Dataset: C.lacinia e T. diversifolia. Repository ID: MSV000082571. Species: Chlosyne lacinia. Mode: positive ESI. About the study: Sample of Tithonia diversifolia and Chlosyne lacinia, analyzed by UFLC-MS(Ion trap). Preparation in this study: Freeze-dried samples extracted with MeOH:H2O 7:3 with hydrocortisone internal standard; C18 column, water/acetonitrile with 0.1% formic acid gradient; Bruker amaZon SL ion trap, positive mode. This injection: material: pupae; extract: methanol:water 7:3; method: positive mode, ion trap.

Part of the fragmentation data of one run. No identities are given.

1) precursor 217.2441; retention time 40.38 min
81.169[100]

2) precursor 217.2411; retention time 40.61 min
195.651[100]

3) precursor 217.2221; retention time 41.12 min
147.960[100]

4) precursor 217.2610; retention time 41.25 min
172.148[100]
175.148[49]

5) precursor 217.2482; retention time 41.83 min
174.992[100]
206.895[91]

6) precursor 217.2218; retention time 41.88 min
192.867[100]

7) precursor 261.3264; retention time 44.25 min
217.054[100]

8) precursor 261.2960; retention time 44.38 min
215.117[100]

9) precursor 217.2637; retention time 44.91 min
108.176[96]
149.055[100]
174.117[80]

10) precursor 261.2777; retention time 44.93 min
193.084[100]

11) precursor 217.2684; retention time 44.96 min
176.180[100]

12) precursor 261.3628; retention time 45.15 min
142.273[100]
192.929[77]
217.260[4]

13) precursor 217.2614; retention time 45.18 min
176.105[100]

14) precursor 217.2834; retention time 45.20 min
161.179[100]

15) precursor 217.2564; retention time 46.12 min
148.179[100]

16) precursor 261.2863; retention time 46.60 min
202.116[26]
205.179[45]
242.336[100]

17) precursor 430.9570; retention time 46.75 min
159.039[19]
227.039[100]
294.974[10]
362.990[98]

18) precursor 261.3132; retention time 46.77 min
201.235[5]
203.086[100]
215.165[90]
233.179[85]
243.179[51]

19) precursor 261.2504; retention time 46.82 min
146.334[21]
148.085[30]
215.304[100]
225.305[55]
243.122[54]
243.323[24]

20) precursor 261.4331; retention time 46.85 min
125.049[4]
233.211[100]

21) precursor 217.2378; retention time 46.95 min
81.179[100]
91.172[33]
148.148[60]
158.861[5]

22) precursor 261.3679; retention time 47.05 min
125.026[100]
155.148[80]
176.085[27]
215.242[56]
243.156[52]

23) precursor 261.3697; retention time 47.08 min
108.115[5]
157.148[100]
171.116[13]
173.150[8]
194.181[27]
201.085[11]
215.208[54]
233.054[40]
243.027[50]
243.251[17]
244.179[31]

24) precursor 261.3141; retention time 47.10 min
125.053[28]
192.961[53]
199.146[11]
205.117[100]
215.085[34]
238.023[76]
243.149[28]

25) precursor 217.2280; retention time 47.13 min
81.073[4]
149.054[100]
195.054[57]

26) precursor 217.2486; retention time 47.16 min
81.175[100]
174.179[86]

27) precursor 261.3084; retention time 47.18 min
170.211[19]
197.179[8]
200.932[22]
201.139[7]
203.130[51]
215.099[22]
243.194[100]

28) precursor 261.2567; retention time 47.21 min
108.103[10]
143.023[40]
171.180[28]
175.207[5]
201.054[98]
215.054[36]
233.242[36]
243.240[100]

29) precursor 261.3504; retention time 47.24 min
175.991[11]
207.210[13]
215.106[41]
225.148[37]
242.273[19]
243.122[100]

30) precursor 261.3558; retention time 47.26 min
108.148[23]
189.116[26]
199.211[45]
203.176[7]
215.194[100]
219.116[39]
243.210[15]

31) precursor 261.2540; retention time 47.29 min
176.056[40]
186.211[35]
192.986[30]
199.242[44]
201.086[23]
215.038[52]
219.055[14]
220.048[23]
243.212[100]
244.055[13]

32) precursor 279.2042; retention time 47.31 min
149.100[24]
167.117[3]
190.901[6]
194.039[9]
201.068[31]
205.131[13]
219.126[100]
222.180[4]
237.085[2]
237.929[3]
255.898[12]

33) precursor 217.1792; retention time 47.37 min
175.019[100]

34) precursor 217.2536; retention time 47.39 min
175.085[99]
176.023[35]
176.927[40]
199.336[100]

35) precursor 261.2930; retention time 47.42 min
163.176[3]
173.209[4]
190.086[16]
197.118[26]
215.099[30]
220.086[18]
242.968[45]
243.206[100]

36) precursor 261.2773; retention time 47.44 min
171.085[16]
188.837[18]
194.054[7]
201.117[18]
202.874[9]
203.064[7]
215.208[100]
215.928[9]
217.178[8]
220.055[20]
220.742[13]
225.179[18]
229.115[3]
243.180[99]

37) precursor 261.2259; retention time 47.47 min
108.106[7]
151.148[27]
169.055[17]
199.210[7]
201.226[67]
203.238[24]
206.117[17]
215.208[96]
243.158[100]
244.901[41]

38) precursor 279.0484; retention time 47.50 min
108.092[3]
149.105[31]
192.984[16]
194.061[53]
201.227[17]
204.928[7]
205.165[4]
219.105[100]
225.960[2]
234.211[4]
237.023[6]
240.054[3]
255.069[7]
255.929[2]

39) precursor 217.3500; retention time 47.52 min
134.054[28]
158.148[45]
172.054[21]
173.177[8]
175.055[100]
176.040[58]
198.053[14]
203.086[28]

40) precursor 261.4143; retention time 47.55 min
165.179[54]
173.204[3]
179.211[4]
197.117[13]
201.180[18]
205.929[7]
215.257[53]
243.265[100]
247.117[42]

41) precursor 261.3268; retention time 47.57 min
154.085[3]
196.992[4]
200.984[4]
203.148[8]
215.200[26]
216.149[16]
219.991[6]
225.180[13]
243.192[100]
253.023[6]

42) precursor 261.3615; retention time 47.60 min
153.085[6]
171.210[2]
187.117[9]
199.157[16]
201.136[6]
202.990[8]
203.154[4]
215.191[73]
216.273[3]
219.955[17]
225.238[6]
243.116[100]
243.296[8]

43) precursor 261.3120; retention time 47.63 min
171.179[31]
183.179[20]
187.111[7]
187.232[3]
197.148[21]
199.180[15]
201.117[25]
203.242[35]
215.199[92]
225.215[64]
237.958[3]
243.208[100]

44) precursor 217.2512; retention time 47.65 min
171.145[2]
175.070[100]
176.047[78]
193.992[8]
198.212[12]
201.795[6]

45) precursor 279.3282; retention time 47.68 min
147.179[3]
149.130[43]
155.180[4]
193.994[5]
201.100[30]
205.091[22]
219.152[100]
219.786[5]
223.174[6]
233.025[5]
237.930[5]
255.984[4]

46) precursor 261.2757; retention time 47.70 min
135.148[14]
159.148[15]
178.148[9]
179.104[22]
187.054[14]
197.024[19]
201.094[13]
215.240[100]
225.180[23]
233.261[19]
237.929[9]
242.205[20]
243.090[67]
243.284[17]

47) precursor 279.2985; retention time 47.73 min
149.092[30]
201.225[6]
205.168[12]
219.143[100]
220.023[4]
221.054[4]
233.211[6]
255.898[3]
262.002[5]
263.180[4]
269.836[3]
275.898[3]

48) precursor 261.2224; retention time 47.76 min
167.160[15]
183.149[5]
197.128[22]
199.055[8]
201.148[12]
203.251[8]
215.199[100]
217.242[6]
219.179[7]
225.160[4]
232.117[5]
233.117[5]
237.930[10]
243.182[55]

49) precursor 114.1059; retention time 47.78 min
71.273[19]
99.679[48]
101.671[35]
102.132[100]
111.146[3]
111.774[62]

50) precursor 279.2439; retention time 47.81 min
149.127[36]
201.083[14]
205.154[3]
215.117[6]
219.158[100]
233.161[5]
273.960[3]

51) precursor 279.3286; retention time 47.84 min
149.098[38]
191.244[3]
201.148[9]
205.113[19]
219.111[100]
233.280[8]
238.015[3]
261.253[6]
273.992[3]

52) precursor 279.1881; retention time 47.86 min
149.071[36]
183.179[2]
201.123[7]
205.111[25]
214.211[3]
219.115[100]
233.137[8]
234.023[4]
237.023[2]
243.117[4]
250.992[8]
255.117[2]
255.901[8]
261.077[5]

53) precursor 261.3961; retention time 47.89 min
133.085[4]
157.179[13]
173.148[3]
189.219[22]
199.204[11]
201.060[11]
215.174[86]
216.242[4]
219.112[7]
225.158[14]
237.992[5]
243.137[100]
243.283[17]
252.053[18]

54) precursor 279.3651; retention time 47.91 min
149.104[18]
159.023[2]
201.098[11]
204.180[5]
205.054[13]
205.232[3]
214.961[3]
219.111[100]
233.138[4]
255.904[3]

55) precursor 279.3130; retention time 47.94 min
149.163[39]
150.163[3]
167.179[3]
201.060[13]
201.195[3]
205.096[30]
215.117[10]
219.177[100]
225.242[10]
231.928[2]
233.245[15]
242.179[7]
261.244[5]

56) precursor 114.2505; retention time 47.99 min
60.361[4]
72.273[49]
101.660[100]
103.355[90]
110.648[59]
112.248[83]

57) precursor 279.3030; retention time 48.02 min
149.118[70]
159.148[4]
197.086[3]
201.099[41]
202.086[5]
205.109[25]
219.135[100]
223.086[2]
233.120[17]
255.924[9]
260.961[2]
263.242[7]
263.930[3]

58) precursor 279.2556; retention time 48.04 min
149.140[44]
191.242[3]
201.200[23]
205.064[18]
205.215[2]
219.134[100]
223.088[2]
225.148[3]
255.892[4]
261.170[8]

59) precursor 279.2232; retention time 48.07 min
149.112[62]
192.117[3]
201.045[17]
205.026[9]
210.929[4]
219.137[100]
233.211[3]
252.837[3]
255.984[4]
277.023[4]

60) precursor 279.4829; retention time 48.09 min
133.117[5]
149.114[41]
201.116[20]
205.160[19]
219.136[100]
220.211[4]
233.113[7]
264.180[2]

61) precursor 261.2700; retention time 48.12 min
121.086[8]
173.221[11]
187.179[10]
197.044[17]
199.204[20]
201.166[12]
215.161[100]
216.117[7]
219.132[9]
225.211[9]
233.211[7]
240.166[16]
242.305[9]
243.195[71]

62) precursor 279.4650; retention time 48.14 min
149.053[29]
201.096[21]
205.089[18]
219.095[100]
223.210[2]
233.122[5]
251.123[17]
251.228[4]
260.086[3]
260.836[12]

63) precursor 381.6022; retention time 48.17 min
149.181[9]
165.203[12]
169.173[19]
181.066[9]
197.152[18]
199.192[27]
201.203[9]
215.175[59]
225.159[35]
243.202[89]
261.207[100]
275.164[28]
293.156[8]
363.253[20]

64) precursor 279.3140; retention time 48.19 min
149.108[71]
151.179[4]
167.086[4]
173.023[4]
201.137[18]
203.868[3]
205.162[42]
219.115[100]
233.148[5]
255.875[3]
258.196[11]
260.054[5]
261.256[7]

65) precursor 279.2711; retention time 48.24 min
149.102[41]
201.148[17]
205.149[21]
219.125[100]
233.219[6]
249.273[2]
258.805[4]
270.148[5]

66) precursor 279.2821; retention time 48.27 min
149.103[35]
167.117[3]
176.179[2]
201.129[7]
204.179[3]
205.143[15]
219.119[100]
233.167[8]
255.890[6]
261.169[4]

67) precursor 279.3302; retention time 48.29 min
149.111[39]
183.133[3]
201.126[13]
205.145[21]
215.117[3]
219.121[100]
233.289[9]
255.894[5]
261.206[5]
261.898[4]

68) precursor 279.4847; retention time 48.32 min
149.104[34]
201.130[14]
205.149[20]
219.153[100]
243.211[2]
261.200[4]

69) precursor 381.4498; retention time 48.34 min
169.215[12]
173.181[15]
179.181[17]
181.194[39]
187.186[20]
197.210[31]
199.192[18]
201.207[14]
215.148[74]
225.154[25]
229.142[11]
243.187[100]
261.180[76]
293.128[15]

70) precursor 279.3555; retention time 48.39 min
149.133[54]
167.123[2]
201.087[9]
205.107[19]
219.144[100]
223.170[2]
251.148[3]
261.046[3]

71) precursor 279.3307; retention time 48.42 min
149.140[35]
190.148[2]
201.216[9]
205.140[34]
219.139[100]
222.273[4]
233.133[3]
235.242[3]
255.878[7]
261.213[14]

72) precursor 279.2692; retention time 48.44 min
149.109[32]
201.125[11]
205.185[19]
219.144[100]
233.230[3]
243.305[2]
248.242[3]
255.929[3]
261.192[6]
276.148[3]

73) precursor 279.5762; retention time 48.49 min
149.133[42]
201.133[21]
205.127[16]
219.143[100]
220.205[3]
233.019[3]
237.933[4]

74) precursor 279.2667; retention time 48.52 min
149.133[68]
201.107[11]
204.806[8]
205.200[15]
219.159[100]
237.929[2]
243.115[7]
244.180[9]
257.774[4]

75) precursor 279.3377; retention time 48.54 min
149.123[34]
201.101[12]
202.148[3]
205.145[18]
219.141[100]
220.167[3]
250.961[5]
261.305[3]
275.898[2]

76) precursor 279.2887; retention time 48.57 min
135.179[8]
149.109[69]
191.148[6]
201.141[30]
205.086[52]
219.151[100]
220.117[8]
223.148[2]
237.992[3]
256.026[19]
261.243[10]

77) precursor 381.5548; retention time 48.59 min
163.139[17]
169.176[26]
179.163[20]
181.176[36]
197.184[33]
199.154[26]
215.133[100]
225.145[53]
233.162[23]
243.183[80]
261.194[66]
275.237[56]
279.174[17]
293.279[20]

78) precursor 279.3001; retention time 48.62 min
149.119[37]
151.117[4]
172.992[2]
201.093[10]
204.831[4]
205.151[38]
219.097[100]
233.064[6]
233.290[2]
237.169[6]
250.929[6]
253.242[7]
261.211[3]
277.711[5]

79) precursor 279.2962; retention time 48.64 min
119.117[3]
149.141[91]
155.179[3]
173.117[3]
205.202[35]
219.115[100]
223.245[3]
233.283[5]
243.085[3]
261.198[7]

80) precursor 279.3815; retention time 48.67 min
149.103[52]
173.141[4]
201.071[12]
205.134[21]
215.148[5]
219.114[100]
223.036[4]
233.117[2]
243.086[4]

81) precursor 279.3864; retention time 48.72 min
149.128[56]
181.211[3]
201.126[6]
205.130[27]
219.137[100]
223.240[7]
260.228[4]
261.233[2]

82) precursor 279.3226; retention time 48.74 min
115.145[4]
149.127[50]
201.097[13]
205.143[25]
218.807[8]
219.101[100]
237.054[3]
250.273[2]
255.836[2]
263.210[3]

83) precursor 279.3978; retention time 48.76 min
149.106[47]
173.066[3]
201.105[9]
205.140[16]
219.147[100]
243.300[3]
250.273[3]

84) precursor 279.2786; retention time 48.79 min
149.113[62]
172.992[7]
201.154[10]
204.766[2]
205.116[21]
219.116[100]
238.031[3]
243.210[3]
251.160[2]
261.179[3]

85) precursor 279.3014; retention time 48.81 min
149.119[55]
167.179[2]
201.176[24]
205.129[23]
215.179[4]
219.113[100]
233.204[5]
255.970[4]

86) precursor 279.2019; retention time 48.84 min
149.073[49]
191.835[4]
201.141[8]
205.177[35]
219.159[100]
221.242[4]
223.117[6]
243.184[5]
251.148[8]

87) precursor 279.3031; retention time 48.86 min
149.106[100]
201.047[18]
201.222[6]
205.226[31]
219.096[70]
219.256[4]
223.211[4]
228.179[3]
233.085[16]
237.898[2]
251.005[4]
261.224[8]
268.961[5]

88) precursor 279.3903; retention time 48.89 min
149.106[73]
201.183[8]
205.133[37]
219.138[100]
223.192[2]
261.263[4]

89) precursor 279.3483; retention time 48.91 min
149.157[59]
201.104[20]
205.119[19]
219.099[100]
233.211[6]
237.961[4]
251.020[8]
262.055[2]

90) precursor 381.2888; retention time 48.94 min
163.093[11]
169.163[15]
173.159[16]
181.137[19]
184.145[12]
197.172[34]
199.218[17]
201.199[12]
215.192[63]
225.185[33]
243.170[100]
261.170[51]
275.171[23]
293.252[11]

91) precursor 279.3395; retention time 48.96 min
149.112[56]
151.148[3]
167.023[4]
173.148[2]
201.136[15]
205.171[25]
219.148[100]
220.086[3]
223.054[2]
233.209[4]
251.108[3]
256.229[2]
269.055[7]
